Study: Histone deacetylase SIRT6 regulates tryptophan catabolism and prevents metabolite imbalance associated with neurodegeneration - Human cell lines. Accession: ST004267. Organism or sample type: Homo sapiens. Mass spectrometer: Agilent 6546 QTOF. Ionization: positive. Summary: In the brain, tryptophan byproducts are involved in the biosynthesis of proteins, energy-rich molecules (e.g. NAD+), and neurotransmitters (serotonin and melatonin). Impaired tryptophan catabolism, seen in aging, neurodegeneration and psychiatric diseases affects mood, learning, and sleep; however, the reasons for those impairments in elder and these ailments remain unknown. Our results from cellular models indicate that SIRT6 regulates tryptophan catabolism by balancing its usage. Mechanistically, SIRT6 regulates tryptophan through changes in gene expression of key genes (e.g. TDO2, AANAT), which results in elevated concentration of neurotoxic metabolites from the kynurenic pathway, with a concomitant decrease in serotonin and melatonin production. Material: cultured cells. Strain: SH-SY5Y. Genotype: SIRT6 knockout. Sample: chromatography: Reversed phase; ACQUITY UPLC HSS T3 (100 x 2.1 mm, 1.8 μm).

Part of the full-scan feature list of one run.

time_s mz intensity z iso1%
468 89.507 1.6e5 - -
470 254.102 2.1e5 - -
473 64.026 1.8e5 - -
473 260.185 1.5e5 - -
474 120.055 2.9e5 - -
474 199.094 1.5e5 1 12
479 276.126 4.7e5 1 15
480 381.101 4.3e6 2 39
480 761.193 9.2e5 1 39
480 783.174 2.0e5 1 40
480 160.042 1.5e5 - -
482 260.185 2.5e5 - -
484 194.081 1.9e6 1 12
484 216.063 7.3e5 1 11
484 932.883 2.1e5 - -
484 232.037 1.5e5 - -
485 991.251 4.1e5 1 4
485 991.188 4.0e5 1 3
485 991.314 3.6e5 1 6
485 991.125 3.5e5 - -
485 277.118 3.5e5 1 17
485 991.376 3.5e5 1 9
485 991.439 2.7e5 1 16
485 991.062 2.7e5 2 67
485 933.001 2.5e5 - -
485 932.942 2.3e5 - -
485 933.060 2.3e5 1 10
485 933.119 2.2e5 1 11
485 990.999 1.9e5 2 118
485 933.178 1.8e5 1 16
485 932.823 1.7e5 - -
487 174.112 1.8e5 1 11
489 272.185 2.5e5 1 19
493 272.131 1.6e6 1 15
493 294.113 1.5e5 1 19
494 226.105 3.8e5 - -
496 204.123 7.5e5 1 11
497 260.185 1.3e6 1 15
497 304.211 3.8e5 1 20
501 321.598 2.7e6 2 37
501 642.189 7.8e5 1 33
501 160.043 2.1e5 - -
501 664.170 1.6e5 1 30
501 483.153 1.5e5 1 27
502 198.127 1.0e6 1 16
503 272.185 1.6e5 - -
504 291.116 2.8e5 1 21
508 130.159 5.5e5 1 9
511 515.168 4.7e5 1 25
511 140.068 1.7e5 - -
512 64.026 2.7e5 - -
512 81.520 1.6e5 - -
517 309.127 4.0e6 1 20
517 355.063 3.3e6 1 24
517 238.107 6.4e5 1 15
517 331.108 4.7e5 1 19
517 377.045 3.2e5 1 24
517 260.089 2.7e5 - -
518 352.132 2.2e5 - -
521 353.118 1.7e7 1 18
521 375.098 1.1e6 1 19
521 705.225 3.2e5 1 39
521 727.206 3.1e5 1 38
521 391.072 2.2e5 1 21
521 356.116 1.6e5 - -
522 335.106 8.3e5 1 17
522 384.235 2.0e5 1 22
526 274.201 1.8e5 1 17
526 140.068 1.8e5 1 8
531 218.211 3.0e5 - -
533 486.135 3.1e5 1 25
541 185.115 9.5e6 1 9
541 163.133 3.0e6 1 10
541 180.159 5.7e5 1 9
541 160.042 3.7e5 - -
541 107.070 3.4e5 - -
541 357.087 3.0e5 1 20
541 201.088 2.8e5 - -
541 335.105 2.5e5 1 22
546 592.330 1.6e5 1 31
551 197.115 2.1e5 - -
554 229.141 2.8e5 1 14
557 64.026 2.3e5 - -
561 241.068 4.0e6 1 11
561 159.065 1.2e6 1 8
561 236.113 1.1e6 1 11
561 257.042 5.1e5 1 11
562 297.090 2.0e5 1 18
562 911.242 1.6e5 - -
563 456.127 2.0e7 1 27
563 478.107 1.5e6 1 24
563 933.225 1.5e6 1 48
563 494.081 2.4e5 1 24
564 332.243 4.3e5 1 20
564 273.167 1.6e5 - -
564 205.060 1.5e5 - -
568 288.217 2.8e5 - -
569 207.099 3.4e5 1 12
573 130.123 1.4e5 - -
582 328.194 1.9e5 1 22
592 246.242 1.8e5 - -
592 425.137 1.4e5 - -
598 528.179 6.9e5 1 29
598 550.161 4.6e5 1 30
598 353.116 1.6e5 1 24
605 687.214 1.9e5 1 38
606 367.132 3.7e5 1 22
608 64.026 2.4e5 - -
613 335.107 1.0e7 1 18
613 357.089 9.6e6 1 18
613 691.187 7.4e6 1 37
613 160.043 2.9e6 1 8
613 373.062 1.1e6 1 20
613 176.070 7.5e5 1 11
613 352.132 7.0e5 1 20
613 380.163 5.3e5 1 22
613 494.141 4.7e5 1 28
613 713.167 2.8e5 1 40
613 510.168 2.1e5 - -
613 669.204 1.6e5 - -
613 707.159 1.5e5 - -
618 360.274 2.6e5 1 25
620 528.179 1.9e5 1 30
622 266.172 4.9e5 1 16
622 244.190 4.4e5 1 15
625 316.248 1.7e5 1 25
627 144.138 2.5e5 - -
637 200.164 2.4e5 - -
643 279.039 1.5e5 - -
648 213.146 5.9e5 1 12
648 191.164 1.6e5 - -
652 290.268 2.1e5 1 21
652 158.154 1.4e5 - -
658 343.295 1.6e5 1 26
668 345.086 2.9e5 1 26
670 207.135 2.7e5 1 13
673 227.125 7.7e5 1 11
673 205.143 1.6e5 - -
677 344.279 1.6e5 1 23
680 230.247 1.5e5 1 17
688 158.154 4.3e5 1 10
688 272.258 2.2e5 1 19
690 172.169 1.6e6 1 11
699 158.154 9.0e5 1 10
702 271.187 1.6e5 - -
707 657.234 1.7e5 1 32
719 309.130 2.4e5 1 19
722 172.169 2.7e5 1 12
732 258.279 1.8e5 1 21
734 304.299 1.2e6 1 22
746 398.241 3.7e6 1 25
746 421.317 3.1e6 1 29
746 393.286 2.9e6 1 27
746 376.259 9.3e5 1 23
746 773.492 8.1e5 - -
746 414.215 4.0e5 1 23
764 209.190 9.7e5 1 15
764 191.179 3.0e5 1 16
764 153.127 1.7e5 1 10
765 90.507 7.4e5 - -
765 285.203 1.5e5 - -
769 91.505 3.0e5 - -
769 184.985 1.6e5 - -
775 65.019 1.6e5 - -
777 332.331 6.4e5 1 25
780 111.020 2.1e5 - -
784 284.331 8.8e5 1 19
789 337.234 1.5e5 1 22
803 214.216 3.0e5 1 16
808 140.068 3.9e5 1 6
809 64.016 6.3e6 - -
809 105.042 1.8e5 - -
815 64.026 3.3e5 - -
823 64.035 2.1e5 - -
825 312.362 5.2e5 1 24
828 347.125 3.3e5 1 24
828 370.201 3.3e5 1 27
835 313.234 2.8e5 1 21
835 336.310 1.6e5 1 22
844 243.135 1.7e5 1 18
844 266.211 1.4e5 1 21
848 235.169 1.5e5 - -
864 269.208 1.5e5 1 15
871 219.174 1.8e5 1 19
874 281.172 2.9e6 1 17
874 259.190 8.9e5 1 15
874 304.248 5.4e5 1 19
874 213.148 1.7e5 - -
883 144.982 3.8e5 1 5
883 790.558 1.9e5 1 49
883 703.573 1.7e5 1 47
883 124.087 1.7e5 1 8
884 301.140 2.7e5 1 20
884 279.159 1.7e5 1 21
884 324.216 1.6e5 1 24
888 60.044 3.9e5 - -
890 90.976 1.5e5 - -
891 270.242 4.3e5 1 19
891 256.263 2.5e5 1 21
919 425.214 5.6e5 1 22
